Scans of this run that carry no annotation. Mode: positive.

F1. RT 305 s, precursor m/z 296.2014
#mass	intensity %
159.0680	63
168.0818	15
172.0752	37
173.0795	9
184.0771	100
185.0850	62
186.0920	17
198.0887	32
210.0920	17
296.2032	6

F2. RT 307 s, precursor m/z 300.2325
#mass	intensity %
159.0683	33
160.0722	5
172.0760	19
173.0828	2
184.0761	20
185.0830	11
186.0903	8
198.0920	2
298.2183	60
300.2336	100

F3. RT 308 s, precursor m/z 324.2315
#mass	intensity %
159.0684	26
172.0766	25
183.0717	17
184.0736	34
185.0831	13
190.0335	15
198.0930	32
210.0898	13
225.1095	13
324.2354	100

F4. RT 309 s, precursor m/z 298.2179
#mass	intensity %
159.0695	29
160.0769	3
168.0811	4
172.0767	20
173.0838	3
184.0766	39
185.0832	21
186.0881	7
198.0933	5
298.2182	100

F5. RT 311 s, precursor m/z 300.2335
#mass	intensity %
159.0691	35
160.0732	6
172.0765	21
173.0819	4
184.0769	23
185.0839	14
186.0895	6
198.0914	3
298.2188	67
300.2345	100

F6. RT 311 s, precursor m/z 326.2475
#mass	intensity %
159.0695	18
160.0737	8
172.0762	45
173.0807	11
184.0755	14
185.0819	8
198.0939	19
199.0955	5
324.2323	40
326.2473	100

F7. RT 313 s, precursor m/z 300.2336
#mass	intensity %
159.0685	33
160.0723	3
172.0764	21
173.0816	5
184.0764	19
185.0821	10
186.0900	6
198.0896	3
298.2175	45
300.2343	100

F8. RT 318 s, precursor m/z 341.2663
#mass	intensity %
159.0683	100
160.0755	17
162.0581	24
172.0753	75
184.0851	15
186.0890	27
196.0742	36
198.0929	28
228.1422	26
324.2305	30

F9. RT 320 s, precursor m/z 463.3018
#mass	intensity %
215.0233	9
244.1667	6
419.2223	6
423.2778	5
456.4113	5
463.3002	100

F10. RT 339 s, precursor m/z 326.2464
#mass	intensity %
146.0306	9
172.0739	15
184.0754	19
185.0833	21
186.0898	10
190.0310	9
198.0977	7
307.2039	7
324.2429	9
326.2447	100

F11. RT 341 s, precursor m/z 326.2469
#mass	intensity %
141.0092	6
159.0686	36
172.0715	30
173.0497	10
184.0736	28
185.0821	18
186.0846	11
190.0315	15
198.0871	8
326.2460	100

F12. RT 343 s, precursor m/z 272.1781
#mass	intensity %
143.0602	36
145.0646	27
159.0686	100
160.0687	41
172.0715	68
175.0682	68
184.0741	52
186.0579	27
188.0754	52
270.1877	53

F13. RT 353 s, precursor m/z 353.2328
#mass	intensity %
159.0678	38
172.0756	100
173.0836	30
186.0972	52
187.1733	24
200.1036	17
228.1638	19
284.2016	24
305.2188	17
313.2102	18

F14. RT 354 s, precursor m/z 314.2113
#mass	intensity %
146.0587	31
147.0677	30
172.0815	18
174.0521	44
175.0599	100
176.0728	18
184.0904	17
188.0683	31
189.0792	49
312.1977	27

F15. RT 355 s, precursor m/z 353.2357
#mass	intensity %
159.0734	32
172.0729	100
173.0805	36
184.0690	19
185.0828	23
186.0886	34
187.1037	19
200.1127	17
254.1478	15
350.2962	19

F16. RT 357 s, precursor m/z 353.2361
#mass	intensity %
84.9618	24
159.0678	27
160.0742	25
168.1327	30
169.1011	25
172.0795	100
185.0820	38
198.0959	30
282.2064	23
296.3421	23

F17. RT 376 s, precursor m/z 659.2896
#mass	intensity %
168.1329	4
188.0115	5
287.1753	6
303.2732	4
325.2361	4
351.2919	5
582.2188	6
583.2496	5
657.4517	4
659.2874	100

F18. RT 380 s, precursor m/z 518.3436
#mass	intensity %
101.0130	10
235.1288	12
351.2435	9
375.1837	12
380.2628	7
413.3314	10
419.3139	8
420.2934	9
515.3795	22
518.3474	100

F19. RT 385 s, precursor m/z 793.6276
#mass	intensity %
164.1060	12
221.1761	85
222.1796	10
250.1774	100
251.1781	12
266.1716	21
360.3148	13
362.2959	11
406.3295	44
407.3252	13

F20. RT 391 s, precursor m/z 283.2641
#mass	intensity %
69.0697	35
81.0712	93
95.0439	35
97.0992	35
121.0996	48
175.0611	57
184.0752	47
186.0535	100
188.0658	97
226.0983	35

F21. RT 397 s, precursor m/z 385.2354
#mass	intensity %
86.1053	8
142.1316	12
156.1388	15
172.0771	13
324.3257	100
325.3373	19
326.3283	10
339.3402	14
382.3126	36
383.3141	13

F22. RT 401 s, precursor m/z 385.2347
#mass	intensity %
97.1053	10
173.1279	11
187.1380	10
271.1270	9
324.3278	100
325.3239	14
338.3427	23
351.3865	10
382.3050	15
385.2357	13

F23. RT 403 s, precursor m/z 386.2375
#mass	intensity %
82.0727	16
111.0789	10
113.0898	8
181.9602	9
232.2057	10
247.2442	8
324.3255	100
325.3231	43
383.3266	11
384.3175	16

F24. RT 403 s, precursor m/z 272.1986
#mass	intensity %
146.0567	13
159.0691	56
162.0559	10
172.0760	19
174.0939	11
175.0650	16
184.0746	28
185.0877	16
270.1861	70
272.1993	100

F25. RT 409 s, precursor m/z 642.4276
#mass	intensity %
107.9639	9
117.0898	9
166.0892	18
185.0688	8
260.1678	17
287.1857	8
329.3177	9
422.2430	8
580.7885	9
642.4274	100

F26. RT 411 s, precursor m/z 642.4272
#mass	intensity %
165.0315	9
235.1684	7
258.1468	7
260.1653	21
283.2678	15
286.1891	8
288.1991	7
384.2141	7
640.5645	11
642.4277	100

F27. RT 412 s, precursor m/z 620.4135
#mass	intensity %
144.0763	9
267.1543	5
379.2699	7
469.3107	6
582.3420	4
613.3383	4
617.4949	8
618.2416	7
620.4108	100

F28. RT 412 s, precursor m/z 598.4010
#mass	intensity %
133.0859	8
175.0654	11
222.0721	7
286.1825	8
296.2025	13
314.2012	8
314.2831	8
315.2148	9
596.2844	21
598.3997	100

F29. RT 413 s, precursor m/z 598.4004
#mass	intensity %
144.0764	9
270.1844	8
286.1666	6
298.2110	5
312.2030	8
313.0980	9
314.2097	9
548.0984	5
581.3738	5
598.3996	100

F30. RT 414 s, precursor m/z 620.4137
#mass	intensity %
166.0896	10
245.0649	8
260.1623	10
277.1967	6
368.1436	7
427.2265	8
433.2648	6
478.2380	6
487.2852	6
620.4114	100

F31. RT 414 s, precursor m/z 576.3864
#mass	intensity %
155.0977	5
286.1814	10
288.1948	10
290.9469	5
291.1142	5
300.0670	4
377.2123	4
537.3278	13
538.3114	6
576.3843	100

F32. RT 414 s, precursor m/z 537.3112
#mass	intensity %
130.1610	5
260.1648	11
270.2787	7
286.1792	12
287.1468	6
288.2101	6
405.2986	7
449.5350	7
535.3296	7
537.3124	100

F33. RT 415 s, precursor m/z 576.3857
#mass	intensity %
133.0859	4
179.1086	4
228.0676	3
289.6976	3
316.0029	4
369.1223	3
386.9675	3
537.3092	8
538.3016	6
576.3813	100

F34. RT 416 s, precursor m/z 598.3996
#mass	intensity %
160.0824	6
191.0565	6
244.1275	6
269.1792	5
328.2317	5
443.2185	6
497.2791	6
583.3728	6
596.2880	11
598.3950	100

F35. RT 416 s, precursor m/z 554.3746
#mass	intensity %
238.1984	5
242.1497	4
286.1824	7
287.1753	4
327.0894	4
415.2652	4
550.6674	4
551.4366	5
551.6289	8
554.3666	100

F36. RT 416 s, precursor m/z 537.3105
#mass	intensity %
224.1285	7
258.1586	7
260.1617	9
281.2009	7
282.2815	7
288.1915	7
370.2743	7
418.3755	7
535.3878	7
537.3098	100

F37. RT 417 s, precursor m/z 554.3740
#mass	intensity %
258.1459	4
270.1909	4
272.2091	4
283.2781	3
340.3159	9
341.3273	6
537.3514	9
551.3489	5
551.6308	8
554.3723	100

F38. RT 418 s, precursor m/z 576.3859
#mass	intensity %
288.1907	10
291.1197	7
348.1441	7
419.2179	8
444.2377	10
486.2706	7
537.3126	34
538.3148	8
557.3722	7
576.3828	100

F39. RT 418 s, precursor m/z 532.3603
#mass	intensity %
137.1380	4
175.0622	5
189.0700	5
260.1512	6
274.1476	4
406.2857	4
471.9008	4
473.3281	4
528.3701	4
532.3576	100

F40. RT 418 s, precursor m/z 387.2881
#mass	intensity %
150.0974	7
153.1190	11
225.2074	6
286.1708	10
288.1907	8
324.3248	100
325.3349	23
334.9278	9
361.2888	8
384.3627	8

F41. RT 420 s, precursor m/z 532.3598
#mass	intensity %
186.0581	6
231.0993	7
244.1664	6
262.1654	7
287.1742	7
288.1688	10
347.9059	6
529.3569	8
530.3889	6
532.3588	100

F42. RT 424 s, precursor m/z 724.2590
#mass	intensity %
333.0346	5
359.0481	7
399.0738	5
415.1114	6
627.1697	8
667.1929	8
683.2308	100
684.2345	23
685.2297	46
686.2374	10

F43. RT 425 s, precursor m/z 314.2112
#mass	intensity %
159.0672	40
162.0474	40
174.0542	100
175.0652	74
186.0549	34
188.0686	33
189.0765	50
200.0720	39
202.0823	60
312.3588	46

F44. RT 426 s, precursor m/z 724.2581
#mass	intensity %
333.0292	6
399.0718	8
415.1049	5
433.1107	6
667.1968	10
683.2339	100
684.2327	34
685.2316	33
685.4368	5
686.2313	13

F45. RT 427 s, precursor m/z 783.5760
#mass	intensity %
288.1967	4
301.1378	9
302.1445	3
391.2843	13
392.2930	4
393.2977	100
394.2928	18
413.2666	79
414.2709	21
415.2727	4

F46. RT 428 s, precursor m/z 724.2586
#mass	intensity %
417.0988	8
667.2023	12
668.1954	8
669.1960	11
683.2344	100
684.2410	26
685.2323	52
685.4368	17
686.2331	8
686.4396	12

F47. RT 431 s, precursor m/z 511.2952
#mass	intensity %
175.0538	12
228.1344	10
230.1897	8
236.9893	8
256.1324	8
270.1833	8
276.1672	9
417.2279	7
418.3222	11
511.2970	100

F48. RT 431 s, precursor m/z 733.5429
#mass	intensity %
207.1153	6
237.2249	4
245.1438	5
260.1571	4
272.1987	5
286.1765	4
289.1980	6
355.2686	6
369.3540	4
733.5465	100

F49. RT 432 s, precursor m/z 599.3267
#mass	intensity %
83.0864	3
187.0251	2
229.1565	2
258.1670	3
260.1635	8
286.1815	6
425.3138	2
495.2949	4
597.4833	3
599.3281	100

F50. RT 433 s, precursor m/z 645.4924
#mass	intensity %
260.1782	3
443.2926	3
561.3383	4
601.3439	91
602.3445	49
603.3522	11
607.9822	4
611.9177	4
643.4871	4
645.4916	100

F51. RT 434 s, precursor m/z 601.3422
#mass	intensity %
233.1199	3
270.1838	4
286.1714	13
287.1792	5
332.1463	3
571.3953	4
587.0885	3
598.3981	4
599.3303	4
601.3420	100

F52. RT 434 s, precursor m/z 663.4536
#mass	intensity %
383.1425	34
439.2020	53
440.2124	12
495.2639	100
496.2687	33
497.2750	11
551.3262	84
552.3317	30
553.3296	9
607.3962	24

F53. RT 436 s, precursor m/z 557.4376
#mass	intensity %
81.0712	9
147.1218	7
175.0626	6
260.1474	8
288.1842	7
313.1764	7
340.3044	9
519.3990	7
554.3679	6
557.4374	100

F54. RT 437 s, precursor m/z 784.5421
#mass	intensity %
73.0288	5
122.0970	100
123.1025	23
124.0862	10
272.1888	5
280.2289	5
439.2017	6
495.2666	5
594.2146	5
608.4066	7

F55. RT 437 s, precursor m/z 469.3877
#mass	intensity %
102.0987	5
368.3617	12
369.3548	8
450.4402	5
469.3864	100

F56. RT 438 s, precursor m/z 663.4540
#mass	intensity %
383.1394	39
439.2050	59
440.2039	15
495.2662	100
496.2655	33
551.3279	89
552.3370	22
553.3202	6
607.3905	30
608.3927	10

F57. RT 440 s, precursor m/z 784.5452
#mass	intensity %
122.0976	100
123.0968	26
124.0895	11
326.8132	6
439.2041	5
450.4409	5
495.2786	8
505.3042	5
551.3279	6
607.3734	5

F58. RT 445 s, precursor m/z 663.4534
#mass	intensity %
327.0734	14
383.1416	29
384.1430	9
439.2023	58
440.2079	24
495.2636	100
496.2710	17
551.3256	65
552.3325	24
607.3898	29

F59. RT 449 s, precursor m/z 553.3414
#mass	intensity %
159.0678	8
258.1465	5
260.1653	12
272.1677	6
441.2190	14
497.2768	100
498.2811	23
499.2977	5
550.6246	60
551.6285	19

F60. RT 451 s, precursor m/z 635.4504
#mass	intensity %
108.0768	3
129.0580	2
158.9635	2
226.9429	4
341.2696	4
363.2433	3
383.1573	4
509.3051	16
510.2929	4
635.4488	100

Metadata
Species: Pseudomonas aeruginosa
MS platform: microTOF LC
Preparation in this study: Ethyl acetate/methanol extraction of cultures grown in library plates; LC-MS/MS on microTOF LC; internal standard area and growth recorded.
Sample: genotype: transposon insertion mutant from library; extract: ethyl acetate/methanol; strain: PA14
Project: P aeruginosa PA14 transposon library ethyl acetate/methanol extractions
